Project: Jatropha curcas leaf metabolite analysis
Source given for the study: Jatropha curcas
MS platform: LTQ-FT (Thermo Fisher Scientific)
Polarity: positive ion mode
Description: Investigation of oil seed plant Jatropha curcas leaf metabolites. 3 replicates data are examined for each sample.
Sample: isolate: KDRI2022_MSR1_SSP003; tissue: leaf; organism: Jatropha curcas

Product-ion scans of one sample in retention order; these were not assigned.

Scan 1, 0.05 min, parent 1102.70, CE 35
Strong, above 25% of base peak: 666.32	665.29	1084.63	1044.56
Weak, below 25%: 648.33	486.36	647.22	485.36	608.25	893.29	892.24	989.52	339.34	504.32	514.42	1074.42	971.66	607.23	536.12	487.19	599.28	875.32

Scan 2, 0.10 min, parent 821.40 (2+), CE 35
Strong, above 25% of base peak: 812.70	682.49	668.45	739.07	804.55	1226.59	1246.60	1169.47	1133.55	733.63	725.24	677.10	1227.50
Weak, below 25%: 1247.61	798.95	648.35	1170.54	803.84	478.23	690.84	813.59	396.25

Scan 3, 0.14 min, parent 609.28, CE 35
Strong, above 25% of base peak: 448.22	397.29
Weak, below 25%: 577.25	436.19	365.22	195.08	368.19	396.54	236.15

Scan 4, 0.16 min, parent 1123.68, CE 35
Strong, above 25% of base peak: 1065.63	1105.66
Weak, below 25%: 994.56	1066.60	1037.60	1095.66

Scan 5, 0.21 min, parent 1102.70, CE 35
Strong, above 25% of base peak: 666.40	665.34	1084.66	648.33
Weak, below 25%: 1044.40	486.18	647.37	485.38	893.48	989.55	971.44	487.11	372.34	504.32	608.30	607.45	339.22	1074.48	876.55	730.04	892.27	835.39

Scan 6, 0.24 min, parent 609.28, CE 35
Strong, above 25% of base peak: 448.20	397.25
Weak, below 25%: 577.30	436.16	365.24	195.07	368.19	396.39	236.23	592.38

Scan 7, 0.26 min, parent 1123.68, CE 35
Strong, above 25% of base peak: 1065.65
Weak, below 25%: 1105.67	994.60	1037.61	1095.65	1066.72

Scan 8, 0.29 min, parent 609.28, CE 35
Strong, above 25% of base peak: 448.19	397.26
Weak, below 25%: 577.28	436.23	195.08	365.19	368.28	396.41	236.24	395.26	592.22

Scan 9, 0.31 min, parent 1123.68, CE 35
Strong, above 25% of base peak: 1065.61
Weak, below 25%: 1105.66	994.59	1037.62	1095.61	1066.69

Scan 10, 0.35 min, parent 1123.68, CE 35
Strong, above 25% of base peak: 1065.63
Weak, below 25%: 1105.67	994.59	1095.62	1037.63	1066.63

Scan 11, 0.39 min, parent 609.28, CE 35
Strong, above 25% of base peak: 448.24	397.27
Weak, below 25%: 577.26	436.26	195.09	365.27	368.20	396.42	236.19

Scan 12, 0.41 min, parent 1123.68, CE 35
Strong, above 25% of base peak: 1065.61
Weak, below 25%: 1105.65	994.60	1037.61	1066.64	1095.59

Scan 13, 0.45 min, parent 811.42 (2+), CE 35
Strong, above 25% of base peak: 736.78	680.19
Weak, below 25%: 737.55	788.54	1165.57	680.99	666.21	722.76	1164.53	1222.55	793.99	728.11	1066.50	801.99	667.01	793.23	1166.55	1065.50	723.45	995.46	994.55	1221.60

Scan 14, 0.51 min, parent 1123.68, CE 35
Strong, above 25% of base peak: 1065.61	1105.66
Weak, below 25%: 994.60	1066.58	1037.61	1095.80

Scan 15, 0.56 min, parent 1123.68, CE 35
Strong, above 25% of base peak: 1065.62	1105.63
Weak, below 25%: 994.57	1037.63	1066.63	1095.62

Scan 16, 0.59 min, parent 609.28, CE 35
Strong, above 25% of base peak: 448.21	397.27
Weak, below 25%: 577.25	436.25	195.17	365.19	368.27	236.25	396.41	592.18

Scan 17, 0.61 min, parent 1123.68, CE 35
Strong, above 25% of base peak: 1065.60
Weak, below 25%: 1105.69	994.58	1066.58	1037.62	1095.71

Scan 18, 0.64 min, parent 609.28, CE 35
Strong, above 25% of base peak: 448.20	397.20
Weak, below 25%: 577.31	436.15	195.13	365.25	368.27	236.16	592.25

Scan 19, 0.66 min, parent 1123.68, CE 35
Strong, above 25% of base peak: 1065.62	1105.64
Weak, below 25%: 994.57	1037.66	1066.63	1095.64

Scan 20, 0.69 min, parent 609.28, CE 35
Strong, above 25% of base peak: 448.24	397.26
Weak, below 25%: 577.25	436.23	195.07	365.20	368.21	396.36	236.13	592.28

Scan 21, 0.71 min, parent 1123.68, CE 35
Strong, above 25% of base peak: 1065.61
Weak, below 25%: 1105.67	994.58	1066.63	1037.62

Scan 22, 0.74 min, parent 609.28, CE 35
Strong, above 25% of base peak: 448.20	397.24
Weak, below 25%: 577.22	195.08	436.16	365.21	368.20	396.41	236.12

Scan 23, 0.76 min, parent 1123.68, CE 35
Strong, above 25% of base peak: 1065.62
Weak, below 25%: 1105.66	994.60	1095.74	1037.57	1066.66

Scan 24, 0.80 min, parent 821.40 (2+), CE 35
Strong, above 25% of base peak: 812.73	668.58	804.10	682.21	1226.55	739.08	1169.48	733.71	1133.69	1246.64	682.91	799.14
Weak, below 25%: 725.06	677.02	790.66	1247.65	478.29	690.84	1170.45	691.49	701.90	804.89

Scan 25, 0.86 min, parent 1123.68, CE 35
Strong, above 25% of base peak: 1065.65
Weak, below 25%: 1105.64	994.58	1037.64	1095.66	1066.69

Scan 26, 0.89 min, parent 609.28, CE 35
Strong, above 25% of base peak: 448.23	397.28
Weak, below 25%: 577.30	436.19	195.12	365.24	368.26	396.57	236.13

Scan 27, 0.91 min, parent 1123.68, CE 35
Strong, above 25% of base peak: 1065.64
Weak, below 25%: 1105.63	994.59	1066.60	1037.64

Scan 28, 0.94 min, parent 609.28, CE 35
Strong, above 25% of base peak: 448.22	397.22
Weak, below 25%: 577.27	436.25	195.07	365.20	368.21	236.24	434.30

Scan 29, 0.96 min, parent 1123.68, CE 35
Strong, above 25% of base peak: 1065.62	1105.67
Weak, below 25%: 994.60	1066.71	1037.64	1095.69

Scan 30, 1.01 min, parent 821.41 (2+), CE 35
Strong, above 25% of base peak: 812.69	682.45	668.56	804.18	1169.45	1226.61	799.18	1133.59	733.61	1246.61	676.94	738.78
Weak, below 25%: 1247.73	1170.54	396.23	478.39	702.04	804.79	739.46	725.05	690.82	1227.67
